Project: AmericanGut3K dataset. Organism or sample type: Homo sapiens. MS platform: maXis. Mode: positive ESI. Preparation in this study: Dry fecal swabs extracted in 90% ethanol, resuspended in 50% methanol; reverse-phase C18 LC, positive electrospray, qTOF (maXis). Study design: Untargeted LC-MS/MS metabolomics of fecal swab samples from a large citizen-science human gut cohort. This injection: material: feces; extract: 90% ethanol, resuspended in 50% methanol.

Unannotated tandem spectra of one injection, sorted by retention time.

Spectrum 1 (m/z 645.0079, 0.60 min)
Intense (above 50% of base peak):
645.012
Moderate (10-50%):
104.055	239.003	316.980	381.444	446.998	462.111	553.981	585.466	642.194

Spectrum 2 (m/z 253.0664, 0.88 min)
Intense (above 50% of base peak):
253.065
Moderate (10-50%):
156.072	207.053
Faint (below 10%):
136.061	138.045	163.019	175.052	211.047	227.072	234.120

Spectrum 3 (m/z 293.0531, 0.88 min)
Intense (above 50% of base peak):
265.060
Moderate (10-50%):
133.017	177.040	221.072	247.044	266.059
Faint (below 10%):
107.086	116.012	181.043	203.061

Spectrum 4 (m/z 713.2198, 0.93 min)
Intense (above 50% of base peak):
253.066
Moderate (10-50%):
254.066	483.137	713.222
Faint (below 10%):
359.043	381.117	485.156	505.139	528.019	665.063

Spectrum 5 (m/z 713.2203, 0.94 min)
Intense (above 50% of base peak):
253.065	713.223
Moderate (10-50%):
483.140
Faint (below 10%):
209.078	228.827	254.071	397.852	495.965	538.970	570.699

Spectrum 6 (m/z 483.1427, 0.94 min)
Intense (above 50% of base peak):
253.066
Moderate (10-50%):
252.994	483.147
Faint (below 10%):
109.936	139.894	260.912	263.965	298.903	311.981	388.926

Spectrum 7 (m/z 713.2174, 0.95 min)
Intense (above 50% of base peak):
253.067
Moderate (10-50%):
254.070	483.144	484.140	713.221
Faint (below 10%):
253.032	499.109	535.073	569.241	615.975

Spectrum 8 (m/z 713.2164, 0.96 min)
Intense (above 50% of base peak):
253.066
Moderate (10-50%):
254.071	483.136	713.221
Faint (below 10%):
137.053	221.092	380.363	491.086	523.999	580.921

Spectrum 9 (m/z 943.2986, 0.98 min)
Intense (above 50% of base peak):
253.068
Moderate (10-50%):
483.142	713.215	731.182
Faint (below 10%):
169.050	255.068	484.143	499.111	568.989	599.052

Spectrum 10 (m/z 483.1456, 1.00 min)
Intense (above 50% of base peak):
253.066
Moderate (10-50%):
483.145
Faint (below 10%):
209.081	221.076	227.918	246.028	253.020	278.894	309.006	309.876

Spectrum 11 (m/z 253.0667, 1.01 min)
Intense (above 50% of base peak):
253.065
Moderate (10-50%):
234.063
Faint (below 10%):
130.075	151.025	165.041	193.066	229.005	233.058	235.057	239.145

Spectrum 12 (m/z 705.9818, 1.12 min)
Intense (above 50% of base peak):
644.013
Moderate (10-50%):
314.194	622.281	643.956	705.985
Faint (below 10%):
358.034	401.062	602.014	645.005	685.726

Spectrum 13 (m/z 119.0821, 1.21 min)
Intense (above 50% of base peak):
118.086
Faint (below 10%):
119.069

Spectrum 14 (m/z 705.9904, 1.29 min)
Intense (above 50% of base peak):
644.013
Moderate (10-50%):
84.915	602.003	622.034	627.096	643.902	644.892	645.006	702.245
Faint (below 10%):
703.252

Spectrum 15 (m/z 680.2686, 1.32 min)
Intense (above 50% of base peak):
438.264
Moderate (10-50%):
204.107	292.205	508.057	600.317	601.315	602.314	644.096	680.270
Faint (below 10%):
439.244

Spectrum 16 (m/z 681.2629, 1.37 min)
Intense (above 50% of base peak):
438.264	600.310
Moderate (10-50%):
176.105	204.098	292.202	293.203	439.263	601.320	621.992	622.035

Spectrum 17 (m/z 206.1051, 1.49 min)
Intense (above 50% of base peak):
146.061	188.070
Moderate (10-50%):
118.063	132.079	159.093	170.056	189.072
Faint (below 10%):
130.062	144.082	177.040

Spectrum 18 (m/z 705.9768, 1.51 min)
Intense (above 50% of base peak):
644.008
Moderate (10-50%):
191.967	265.020	296.947	602.034	705.979
Faint (below 10%):
291.938	441.976	460.976	600.502

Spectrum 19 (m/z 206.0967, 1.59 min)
Intense (above 50% of base peak):
188.070
Moderate (10-50%):
118.066	146.060	170.059	189.076
Faint (below 10%):
91.055	109.101	143.071	144.075	159.089

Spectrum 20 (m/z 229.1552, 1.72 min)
Intense (above 50% of base peak):
116.069	229.157
Moderate (10-50%):
86.094	186.910	204.970
Faint (below 10%):
169.157	186.954	196.008	199.052	209.941

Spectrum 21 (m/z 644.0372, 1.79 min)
Intense (above 50% of base peak):
176.069	238.081	270.931	278.893	353.022	423.090	432.522	539.035	587.492	602.021

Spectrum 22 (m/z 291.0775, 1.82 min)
Intense (above 50% of base peak):
289.091
Moderate (10-50%):
195.052	291.076
Faint (below 10%):
133.018	145.018	181.044	221.069	222.071	243.047	275.110

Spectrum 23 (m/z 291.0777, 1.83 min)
Intense (above 50% of base peak):
289.090	291.080
Moderate (10-50%):
231.081
Faint (below 10%):
115.004	133.018	145.020	177.044	221.070	233.079	251.081

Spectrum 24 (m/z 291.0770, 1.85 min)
Intense (above 50% of base peak):
289.089
Moderate (10-50%):
231.084	291.081
Faint (below 10%):
177.048	195.054	207.050	221.068	232.085	251.076	265.095

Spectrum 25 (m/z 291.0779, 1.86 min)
Intense (above 50% of base peak):
289.089
Moderate (10-50%):
291.081
Faint (below 10%):
133.017	177.044	195.052	207.053	221.072	231.083	232.090	265.098

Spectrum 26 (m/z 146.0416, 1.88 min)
Intense (above 50% of base peak):
126.044	146.041
Moderate (10-50%):
113.038	133.033	135.049
Faint (below 10%):
104.029	114.968	120.025	122.039	133.015

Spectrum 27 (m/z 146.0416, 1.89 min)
Intense (above 50% of base peak):
126.044	146.042
Moderate (10-50%):
113.035	133.033	135.050
Faint (below 10%):
100.028	120.029	122.041	141.053	142.041

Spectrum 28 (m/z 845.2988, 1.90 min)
Intense (above 50% of base peak):
297.092
Moderate (10-50%):
298.096	571.195	845.304
Faint (below 10%):
299.100	407.968	411.965	571.110	572.196	622.028

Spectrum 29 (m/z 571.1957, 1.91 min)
Intense (above 50% of base peak):
297.092
Moderate (10-50%):
298.092	571.198
Faint (below 10%):
121.100	261.125	297.044	305.257	306.055	490.684	498.054

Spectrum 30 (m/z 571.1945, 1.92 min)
Intense (above 50% of base peak):
297.091
Moderate (10-50%):
298.093	571.193
Faint (below 10%):
275.103	291.080	299.098	319.036	328.155	489.997	512.339

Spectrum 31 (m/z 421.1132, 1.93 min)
Intense (above 50% of base peak):
421.111
Moderate (10-50%):
419.092
Faint (below 10%):
113.067	117.070	143.033	194.036	261.068	322.049	331.212	403.808

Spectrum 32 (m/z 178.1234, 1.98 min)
Intense (above 50% of base peak):
178.124
Moderate (10-50%):
91.054	119.051	150.017
Faint (below 10%):
84.960	85.946	92.056	122.098	136.932

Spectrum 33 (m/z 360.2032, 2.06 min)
Intense (above 50% of base peak):
360.203
Moderate (10-50%):
102.090	287.889	340.103	353.202
Faint (below 10%):
122.106	132.104	189.041	256.053	358.184

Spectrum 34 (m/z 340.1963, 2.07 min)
Intense (above 50% of base peak):
340.197
Faint (below 10%):
89.057	100.965	117.070	168.986	282.187	283.905	297.018	297.161	310.127

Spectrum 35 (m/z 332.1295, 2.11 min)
Intense (above 50% of base peak):
332.131
Moderate (10-50%):
152.070	196.095	208.104	212.069	245.112	265.904	288.971
Faint (below 10%):
164.841	233.098

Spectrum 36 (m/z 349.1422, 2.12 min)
Intense (above 50% of base peak):
349.141
Moderate (10-50%):
136.073	175.086	191.112	203.142	248.908	289.993	303.112	303.143
Faint (below 10%):
266.974

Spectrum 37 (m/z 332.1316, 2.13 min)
Intense (above 50% of base peak):
332.132
Moderate (10-50%):
274.127
Faint (below 10%):
85.099	101.068	167.104	199.104	244.131	314.688	315.925	330.206

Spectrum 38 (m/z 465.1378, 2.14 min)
Intense (above 50% of base peak):
465.135
Faint (below 10%):
175.003	188.107	314.122	339.041	353.147	367.068	385.147	421.111	457.235

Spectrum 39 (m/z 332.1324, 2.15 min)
Intense (above 50% of base peak):
332.130
Moderate (10-50%):
83.085	88.047	97.099	137.060	181.098	263.026	274.124
Faint (below 10%):
85.066	103.039

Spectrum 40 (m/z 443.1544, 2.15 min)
Intense (above 50% of base peak):
349.184
Moderate (10-50%):
135.086	243.057	292.080	348.702	350.179	359.155	365.004	379.192
Faint (below 10%):
440.299

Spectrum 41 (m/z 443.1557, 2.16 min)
Intense (above 50% of base peak):
349.184	443.155
Moderate (10-50%):
251.086	259.086	350.184	363.166	365.144
Faint (below 10%):
222.230	228.131	330.122

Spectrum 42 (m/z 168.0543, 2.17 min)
Intense (above 50% of base peak):
168.055
Moderate (10-50%):
139.052
Faint (below 10%):
84.960	115.009	126.043	133.036	135.049	146.041	148.063	155.042

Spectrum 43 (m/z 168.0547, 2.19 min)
Intense (above 50% of base peak):
168.054
Moderate (10-50%):
126.044	139.052	148.057
Faint (below 10%):
117.040	133.033	135.049	146.040	155.046	163.029

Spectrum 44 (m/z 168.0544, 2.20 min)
Intense (above 50% of base peak):
168.054
Moderate (10-50%):
126.044	139.052	148.057
Faint (below 10%):
117.038	135.051	145.018	146.043	155.046	163.028

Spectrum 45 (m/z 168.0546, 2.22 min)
Intense (above 50% of base peak):
168.055
Moderate (10-50%):
126.043	139.052	148.058
Faint (below 10%):
84.960	135.049	146.041	155.044	162.006	163.027

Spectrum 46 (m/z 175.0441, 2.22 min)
Intense (above 50% of base peak):
175.044
Moderate (10-50%):
133.033	146.042	155.048
Faint (below 10%):
107.015	126.045	132.980	140.864	142.038	156.046

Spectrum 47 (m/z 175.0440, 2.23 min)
Intense (above 50% of base peak):
175.044
Moderate (10-50%):
146.043	155.046
Faint (below 10%):
98.013	99.080	126.043	129.029	133.033	142.039	156.052

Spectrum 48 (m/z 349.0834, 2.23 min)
Intense (above 50% of base peak):
349.084
Moderate (10-50%):
291.076
Faint (below 10%):
177.041	195.055	219.054	221.070	222.075	253.126	309.098	347.164

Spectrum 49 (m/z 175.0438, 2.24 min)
Intense (above 50% of base peak):
175.044
Moderate (10-50%):
133.035	146.041	155.047
Faint (below 10%):
98.011	114.974	129.032	142.037	150.001	154.999

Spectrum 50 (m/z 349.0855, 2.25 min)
Intense (above 50% of base peak):
349.082
Moderate (10-50%):
221.067	347.168
Faint (below 10%):
177.041	195.053	228.065	239.010	247.079	273.173	291.075

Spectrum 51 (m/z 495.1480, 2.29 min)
Intense (above 50% of base peak):
495.148
Faint (below 10%):
240.090	291.839	375.203	415.198	445.197	445.844	459.757	474.292	493.170

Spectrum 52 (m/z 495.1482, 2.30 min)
Intense (above 50% of base peak):
495.148
Moderate (10-50%):
375.198
Faint (below 10%):
133.092	142.936	151.030	158.114	309.133	361.221	395.208	493.156

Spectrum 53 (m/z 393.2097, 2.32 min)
Intense (above 50% of base peak):
393.211
Moderate (10-50%):
176.113	181.040	191.056	238.112	265.104	274.161	333.134	334.221	391.070

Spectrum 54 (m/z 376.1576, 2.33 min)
Intense (above 50% of base peak):
376.157
Moderate (10-50%):
318.147
Faint (below 10%):
127.082	179.146	214.970	231.084	245.130	271.038	339.163	374.120

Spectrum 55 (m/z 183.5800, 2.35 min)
Intense (above 50% of base peak):
161.065
Moderate (10-50%):
126.045	139.052	145.015	148.058	163.029	181.039
Faint (below 10%):
97.972	119.000	159.976

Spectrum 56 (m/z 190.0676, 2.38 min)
Intense (above 50% of base peak):
190.068
Moderate (10-50%):
139.052	161.065
Faint (below 10%):
126.044	148.055	152.058	163.029	168.053	177.040	181.038

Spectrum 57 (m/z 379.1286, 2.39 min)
Intense (above 50% of base peak):
377.141
Moderate (10-50%):
319.136	379.131
Faint (below 10%):
207.054	233.067	251.080	261.129	277.096	320.141

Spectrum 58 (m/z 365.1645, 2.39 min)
Intense (above 50% of base peak):
363.162
Moderate (10-50%):
305.156
Faint (below 10%):
306.161	365.167

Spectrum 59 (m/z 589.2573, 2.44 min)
Intense (above 50% of base peak):
589.262
Moderate (10-50%):
269.172	279.064	393.213	437.236	481.269
Faint (below 10%):
203.106	303.129	345.206	435.212

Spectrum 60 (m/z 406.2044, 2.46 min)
Intense (above 50% of base peak):
406.206
Faint (below 10%):
87.045	131.064	177.045	184.067	268.127	281.112	293.060	377.171	388.173

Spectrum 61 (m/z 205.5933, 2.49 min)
Intense (above 50% of base peak):
161.064	183.078
Moderate (10-50%):
126.044	139.052	145.015	148.056	163.028	181.042	189.046
Faint (below 10%):
174.071

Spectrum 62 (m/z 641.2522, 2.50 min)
Intense (above 50% of base peak):
371.227
Moderate (10-50%):
89.060	133.086	156.011	177.112	271.031	372.230
Faint (below 10%):
221.140	283.176	373.233

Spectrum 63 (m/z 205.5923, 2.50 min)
Intense (above 50% of base peak):
161.065	183.078
Moderate (10-50%):
126.042	139.051	145.018	148.055	163.027	181.033	189.042
Faint (below 10%):
118.991

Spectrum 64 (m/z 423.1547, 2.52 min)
Intense (above 50% of base peak):
423.155
Moderate (10-50%):
421.167
Faint (below 10%):
189.043	207.054	233.070	251.081	277.096	321.122	363.164	365.150

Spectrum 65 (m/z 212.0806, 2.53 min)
Intense (above 50% of base peak):
212.080
Moderate (10-50%):
139.052	161.065	183.078
Faint (below 10%):
126.043	148.056	152.058	168.054	174.073	207.054

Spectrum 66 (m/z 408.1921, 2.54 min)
Intense (above 50% of base peak):
349.183	408.192
Faint (below 10%):
350.186

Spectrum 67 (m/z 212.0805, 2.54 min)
Intense (above 50% of base peak):
212.081
Moderate (10-50%):
161.065	183.078
Faint (below 10%):
139.052	148.058	152.061	155.050	163.027	181.037	190.068

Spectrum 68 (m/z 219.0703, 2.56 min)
Intense (above 50% of base peak):
219.071
Moderate (10-50%):
146.042	168.054	190.068
Faint (below 10%):
126.043	139.053	155.045	159.051	161.066	181.062

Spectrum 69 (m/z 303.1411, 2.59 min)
Intense (above 50% of base peak):
303.141
Moderate (10-50%):
159.093	285.123
Faint (below 10%):
113.064	143.093	147.121	165.073	170.063	221.096	227.031

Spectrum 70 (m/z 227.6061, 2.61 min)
Intense (above 50% of base peak):
161.065	205.091	207.054
Moderate (10-50%):
139.052	145.017	148.055	163.028	181.038	183.077	189.045

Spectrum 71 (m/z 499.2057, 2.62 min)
Intense (above 50% of base peak):
453.200
Moderate (10-50%):
207.057	233.068	251.080	454.205	479.248	480.253	497.259
Faint (below 10%):
321.125	365.148

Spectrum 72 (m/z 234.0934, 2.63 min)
Intense (above 50% of base peak):
234.094
Moderate (10-50%):
161.065	183.078	205.091
Faint (below 10%):
139.051	145.017	146.042	152.062	174.073	207.056

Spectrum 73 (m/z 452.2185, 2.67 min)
Intense (above 50% of base peak):
393.210	452.219
Faint (below 10%):
394.213

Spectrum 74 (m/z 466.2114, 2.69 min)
Intense (above 50% of base peak):
407.189
Moderate (10-50%):
349.183	408.191
Faint (below 10%):
409.196

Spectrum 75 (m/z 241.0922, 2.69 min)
Intense (above 50% of base peak):
168.054	190.069	203.074	212.079
Moderate (10-50%):
139.051	155.047	161.064	181.062	183.076	218.082

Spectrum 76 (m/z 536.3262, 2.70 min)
Intense (above 50% of base peak):
277.093	497.228	536.331
Moderate (10-50%):
87.044	133.086	251.077	459.278	481.262	483.279	498.231

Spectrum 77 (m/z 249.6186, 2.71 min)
Intense (above 50% of base peak):
227.104
Moderate (10-50%):
145.017	161.065	163.028	181.038	183.077	189.043	205.091	207.055	233.069

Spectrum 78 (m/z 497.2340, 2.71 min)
Intense (above 50% of base peak):
495.241	497.236
Moderate (10-50%):
437.234
Faint (below 10%):
189.041	295.102	438.236

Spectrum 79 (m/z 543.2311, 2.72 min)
Intense (above 50% of base peak):
497.227
Moderate (10-50%):
233.069	251.079	498.232	541.280
Faint (below 10%):
277.095	303.112	453.201	499.235	523.273

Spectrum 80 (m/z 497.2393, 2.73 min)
Intense (above 50% of base peak):
495.241
Moderate (10-50%):
437.236
Faint (below 10%):
438.240	497.244

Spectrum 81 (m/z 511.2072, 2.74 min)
Intense (above 50% of base peak):
511.207
Moderate (10-50%):
509.221
Faint (below 10%):
163.028	189.044	207.054	233.069	251.081	277.095	409.173	451.214

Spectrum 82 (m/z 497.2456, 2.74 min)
Intense (above 50% of base peak):
495.241
Moderate (10-50%):
437.236
Faint (below 10%):
438.240	497.246

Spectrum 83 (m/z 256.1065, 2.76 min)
Intense (above 50% of base peak):
256.107
Moderate (10-50%):
161.065	183.077	205.091
Faint (below 10%):
139.053	146.039	168.053	174.071	207.055	227.102

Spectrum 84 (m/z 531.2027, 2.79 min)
Intense (above 50% of base peak):
528.295
Moderate (10-50%):
473.196	511.193	527.299	529.299	531.203
Faint (below 10%):
87.043	133.087	473.260	529.179

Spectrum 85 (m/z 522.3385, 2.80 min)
Intense (above 50% of base peak):
133.086	503.306	520.333
Moderate (10-50%):
89.060	177.112	504.309
Faint (below 10%):
221.137	271.131	505.310	522.338

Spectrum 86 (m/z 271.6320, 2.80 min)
Intense (above 50% of base peak):
207.055	249.118	251.081
Moderate (10-50%):
145.017	161.065	163.027	183.079	189.041	227.105	233.069

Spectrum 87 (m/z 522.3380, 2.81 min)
Intense (above 50% of base peak):
89.060	133.086	503.306	520.333
Moderate (10-50%):
177.112	504.310
Faint (below 10%):
221.138	271.131	505.312	522.337

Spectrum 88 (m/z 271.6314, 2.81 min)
Intense (above 50% of base peak):
207.055	249.118	251.081
Moderate (10-50%):
145.017	161.064	163.028	183.078	196.085	227.104	233.069

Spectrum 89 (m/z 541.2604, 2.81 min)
Intense (above 50% of base peak):
539.268
Moderate (10-50%):
481.262	541.268
Faint (below 10%):
482.267

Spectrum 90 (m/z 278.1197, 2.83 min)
Intense (above 50% of base peak):
278.120
Moderate (10-50%):
161.065	205.091	227.105
Faint (below 10%):
146.040	168.054	181.062	183.079	207.054	251.078

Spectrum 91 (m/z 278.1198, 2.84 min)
Intense (above 50% of base peak):
278.121
Moderate (10-50%):
161.065	168.054	183.078	205.091	227.105
Faint (below 10%):
181.062	196.086	249.116	251.081

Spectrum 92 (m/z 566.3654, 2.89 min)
Intense (above 50% of base peak):
547.332	564.359
Moderate (10-50%):
89.060	133.086	177.112	548.335
Faint (below 10%):
221.138	293.143	549.338	566.365

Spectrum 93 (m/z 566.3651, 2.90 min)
Intense (above 50% of base peak):
547.333	564.359
Moderate (10-50%):
89.060	133.086	177.112	548.336
Faint (below 10%):
87.044	221.138	549.338	566.364

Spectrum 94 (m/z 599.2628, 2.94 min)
Intense (above 50% of base peak):
597.273
Moderate (10-50%):
539.268	599.268
Faint (below 10%):
481.262	482.264	540.270	541.269

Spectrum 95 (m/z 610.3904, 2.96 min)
Intense (above 50% of base peak):
608.385
Moderate (10-50%):
89.060	133.086	177.112	591.359	592.362
Faint (below 10%):
87.044	221.139	593.365	610.391

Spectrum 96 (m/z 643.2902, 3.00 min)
Intense (above 50% of base peak):
641.298	643.292
Moderate (10-50%):
583.295
Faint (below 10%):
233.068	251.079	525.289	526.295	584.299	585.302	640.404

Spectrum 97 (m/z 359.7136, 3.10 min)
Intense (above 50% of base peak):
89.060	133.086
Moderate (10-50%):
144.078	166.090	177.112	188.104	210.117	233.069	337.169	351.201

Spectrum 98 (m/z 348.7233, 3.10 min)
Intense (above 50% of base peak):
89.060	133.086	177.112
Moderate (10-50%):
102.067	124.081	155.099	199.125	221.139	340.209	347.170

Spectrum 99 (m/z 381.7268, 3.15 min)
Intense (above 50% of base peak):
89.060	133.085
Moderate (10-50%):
144.077	166.090	177.113	188.103	210.118	221.139	232.129	373.214

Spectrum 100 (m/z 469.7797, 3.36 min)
Intense (above 50% of base peak):
89.060	133.086	461.268
Moderate (10-50%):
166.090	177.112	210.116	221.139	232.132	450.278	458.789
